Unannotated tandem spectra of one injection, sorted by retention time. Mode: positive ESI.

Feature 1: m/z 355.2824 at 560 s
```
173.1148 13.0
283.1529 11.5
300.1527 16.8
315.1872 10.9
325.0363 9.2
355.2784 100.0
```

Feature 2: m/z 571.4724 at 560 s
```
102.1002 9.3
115.0682 7.0
163.0808 5.7
228.0500 6.3
261.1245 7.7
285.1823 7.3
337.1089 6.4
345.2294 5.4
365.1343 8.2
411.3593 100.0
412.3082 13.0
412.3651 28.6
413.3695 6.4
569.4814 9.7
```

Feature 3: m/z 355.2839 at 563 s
```
190.1694 37.5
222.0485 100.0
269.1976 75.0
310.1689 39.6
331.3094 83.3
353.3242 43.7
```

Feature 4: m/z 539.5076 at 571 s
```
167.1311 15.7
199.1654 21.1
239.2323 22.4
257.2522 34.7
262.2511 48.0
263.2635 16.1
265.2514 100.0
283.2687 37.5
518.4445 22.2
519.4949 22.9
520.5016 17.5
522.4694 18.4
537.4387 24.7
537.4816 53.8
```

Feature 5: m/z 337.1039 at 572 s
```
97.0050 1.2
151.0898 2.4
195.1587 0.6
219.0982 2.1
247.8062 2.5
271.2671 1.1
334.0245 0.7
335.1865 0.8
337.1037 100.0
```

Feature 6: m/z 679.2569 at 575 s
```
305.1330 4.1
337.1060 33.3
338.1069 11.3
365.0662 8.1
365.1384 100.0
366.1430 25.5
367.1405 9.9
663.4558 5.0
677.5417 5.3
```

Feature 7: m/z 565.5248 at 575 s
```
95.0888 22.5
99.0887 18.9
111.1131 20.3
113.1371 21.1
153.1311 17.3
195.1816 18.4
213.1252 19.7
265.2550 100.0
266.2560 48.5
283.2390 49.6
283.2622 75.0
338.0925 20.8
501.4872 21.6
529.4982 23.6
```

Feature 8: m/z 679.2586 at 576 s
```
215.1793 4.5
283.2599 8.9
315.0542 4.5
327.2249 4.5
336.2581 4.7
337.0228 10.4
337.1099 50.0
338.1209 6.5
365.1373 100.0
366.1434 21.3
677.4971 4.7
```

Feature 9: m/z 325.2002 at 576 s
```
279.9038 3.5
284.9123 6.9
289.2501 9.8
307.2087 5.3
323.1794 7.6
325.1978 100.0
```

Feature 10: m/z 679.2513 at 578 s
```
243.0917 4.7
283.2581 10.4
284.2667 6.0
337.0139 5.0
337.1017 45.4
338.1052 13.9
365.0299 4.2
365.0643 8.3
365.1341 100.0
366.1400 22.7
367.1139 4.4
379.2546 4.5
676.5073 4.2
676.6047 7.4
```

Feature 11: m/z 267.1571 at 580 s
```
266.1120 9.7
267.1512 100.0
```

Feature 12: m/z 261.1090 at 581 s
```
260.0963 4.4
260.1937 12.7
261.0141 9.1
261.0478 7.8
261.1075 100.0
261.2221 13.2
```

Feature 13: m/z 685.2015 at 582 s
```
225.0477 47.9
239.0491 28.9
239.0971 72.6
299.0629 46.2
355.0564 55.5
357.0569 31.1
359.0399 66.7
360.0290 53.8
361.0205 37.5
419.9957 31.1
429.0942 84.6
430.0070 32.2
430.1050 47.1
685.2005 100.0
```

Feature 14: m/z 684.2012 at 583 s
```
239.0948 91.8
285.0053 21.2
299.0593 67.7
339.0550 20.7
355.0249 23.4
355.0730 36.4
359.0255 58.4
360.0309 53.3
418.9866 21.5
429.0812 54.6
430.1015 27.7
681.5045 20.7
682.5113 24.7
684.1999 100.0
```

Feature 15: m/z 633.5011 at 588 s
```
99.0783 7.9
157.1245 9.8
233.1659 7.5
262.1974 9.5
271.2721 7.2
272.1640 8.5
283.1899 7.7
283.2672 10.7
319.1925 27.2
321.0692 7.9
339.0984 7.5
411.3114 13.9
631.4999 8.1
633.5073 100.0
```

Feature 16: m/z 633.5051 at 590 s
```
117.0610 10.6
117.0902 13.7
175.1284 30.6
233.1850 10.9
319.1895 26.0
338.1126 9.4
350.3362 9.4
389.2346 10.4
390.2267 10.6
411.3492 17.7
439.3821 9.9
447.2917 10.9
631.4916 18.7
633.5062 100.0
```

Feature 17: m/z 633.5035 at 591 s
```
99.0840 8.9
108.0899 10.1
117.0901 9.6
157.1214 9.7
215.1635 10.4
233.1735 31.6
251.1859 10.3
291.1973 8.7
365.1339 10.1
405.3062 9.6
411.3448 10.9
447.2685 10.1
631.5610 9.7
633.5033 100.0
```

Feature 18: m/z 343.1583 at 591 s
```
163.0753 100.0
247.2133 14.5
341.1233 8.4
341.2667 11.7
```

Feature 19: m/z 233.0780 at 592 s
```
115.3010 4.0
233.0784 100.0
```

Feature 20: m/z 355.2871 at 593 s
```
277.2047 8.5
353.1820 14.4
355.2832 100.0
```

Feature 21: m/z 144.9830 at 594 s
```
103.9566 9.3
121.9672 100.0
122.9623 7.0
123.9603 16.4
131.9659 8.1
144.9866 69.7
```

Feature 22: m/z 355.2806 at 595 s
```
133.0585 3.2
222.0442 10.5
228.9911 9.5
233.0836 8.1
287.9464 7.5
337.2600 9.7
355.2834 100.0
```

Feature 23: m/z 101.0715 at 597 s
```
76.9013 4.0
79.0141 24.3
90.9504 28.0
101.0730 100.0
```

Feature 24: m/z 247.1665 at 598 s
```
124.0881 100.0
125.0880 5.1
165.1142 4.6
206.1375 12.1
```

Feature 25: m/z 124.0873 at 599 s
```
84.9404 8.4
84.9618 13.6
95.9345 11.1
102.9721 13.6
113.9689 20.0
115.9665 40.5
117.9893 6.4
124.0898 100.0
```

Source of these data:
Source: Homo sapiens
Instrument: maXis
Run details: clinical group: deceased; method: reverse phase C18, positive ESI, maXis II; treatment: decomposition of donor body outdoors; material: skin swab; extract: 80% methanol
Title: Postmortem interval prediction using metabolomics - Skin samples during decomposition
